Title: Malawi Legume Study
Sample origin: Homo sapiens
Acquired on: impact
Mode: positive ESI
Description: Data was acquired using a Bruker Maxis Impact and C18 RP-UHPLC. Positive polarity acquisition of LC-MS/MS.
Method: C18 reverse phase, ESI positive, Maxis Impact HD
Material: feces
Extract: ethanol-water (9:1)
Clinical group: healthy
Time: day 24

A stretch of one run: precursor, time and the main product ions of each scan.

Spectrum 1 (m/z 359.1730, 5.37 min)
(359.1733,1000)
(156.0348,108)
(278.1457,83)
(357.2828,70)
(228.0579,47)
(175.1440,38)
(237.0635,37)
(149.0111,35)
(81.0664,27)
(217.0333,27)
(311.0655,27)
(189.0006,26)
(167.0234,25)
(337.2126,25)

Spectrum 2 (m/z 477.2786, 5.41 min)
(335.2547,1000)
(336.2630,234)
(458.2662,217)
(415.2236,98)
(216.0651,97)
(304.2697,86)
(142.0337,78)
(81.0715,75)
(149.1258,69)
(305.2703,57)
(261.2123,55)
(173.0194,52)
(337.2888,51)
(392.2255,51)

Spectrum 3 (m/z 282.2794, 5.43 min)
(282.2755,1000)
(202.9832,169)
(264.2630,133)
(204.7677,114)
(77.0064,101)
(85.1002,101)
(206.9338,97)
(189.1622,94)
(261.0702,94)
(97.0993,81)
(120.9832,81)
(139.1143,81)
(185.0730,78)
(200.1093,78)

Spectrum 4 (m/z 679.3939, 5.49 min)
(355.2818,1000)
(263.2362,919)
(245.2240,510)
(356.2895,451)
(337.2762,364)
(677.3688,339)
(264.2347,246)
(137.1351,179)
(355.3309,140)
(123.1168,137)
(163.0573,132)
(325.1187,126)
(91.0395,115)
(537.4952,112)

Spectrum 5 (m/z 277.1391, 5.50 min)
(277.1386,1000)
(156.0365,687)
(149.0121,331)
(167.0224,260)
(131.0015,226)
(184.0746,96)
(177.0072,94)
(191.0240,91)
(98.9762,61)
(147.0291,61)
(81.0708,54)
(112.9900,52)
(165.0406,50)
(158.9987,49)

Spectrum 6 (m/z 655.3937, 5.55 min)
(331.2870,1000)
(313.2746,740)
(314.2772,418)
(240.2433,313)
(239.2349,240)
(332.2910,226)
(164.0604,189)
(347.1669,167)
(163.0611,158)
(299.1503,153)
(338.1113,116)
(109.1027,113)
(347.6661,107)
(538.7862,107)

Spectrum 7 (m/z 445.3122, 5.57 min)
(445.3173,1000)
(411.3312,151)
(410.3354,141)
(318.3122,137)
(428.3276,127)
(307.2167,124)
(393.3187,124)
(369.9940,120)
(127.0719,110)
(308.2775,110)
(159.1228,107)
(180.9508,104)
(306.2908,100)
(303.1778,97)

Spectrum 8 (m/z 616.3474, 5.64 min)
(245.9362,1000)
(540.0008,891)
(616.3384,727)
(243.9433,585)
(313.2734,585)
(393.9713,571)
(286.0709,563)
(558.0175,509)
(319.2290,498)
(247.9317,495)
(246.9225,476)
(413.9764,462)
(351.9539,415)
(188.0907,360)

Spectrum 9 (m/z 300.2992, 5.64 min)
(282.2782,1000)
(283.2835,295)
(284.2937,107)
(252.2735,82)
(264.2633,57)
(123.1161,43)
(81.0703,40)
(219.1216,34)
(97.0992,33)
(84.0853,30)
(282.1096,26)
(282.2287,26)
(79.0529,25)
(265.2715,25)

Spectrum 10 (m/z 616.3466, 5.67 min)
(313.2732,1000)
(616.3490,871)
(188.0924,563)
(532.3043,529)
(558.0175,498)
(540.0016,376)
(247.9310,361)
(212.9173,336)
(580.3314,307)
(245.9364,305)
(331.9572,266)
(393.9711,257)
(415.9771,243)
(351.9642,235)

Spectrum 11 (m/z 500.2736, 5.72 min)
(457.2306,1000)
(337.2752,628)
(458.2387,540)
(359.2534,416)
(439.2247,416)
(459.2468,328)
(184.0824,263)
(314.8861,263)
(109.0850,248)
(313.2706,226)
(436.8263,226)
(129.0710,212)
(170.1565,212)
(175.8197,212)

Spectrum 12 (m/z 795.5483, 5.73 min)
(795.5417,1000)
(151.0505,40)
(672.0524,38)
(621.9264,37)
(539.7907,33)
(190.1674,32)
(744.4584,31)
(474.1995,30)
(435.8709,26)
(473.1977,26)
(604.0906,26)
(722.0870,26)
(733.6553,26)
(530.3049,25)
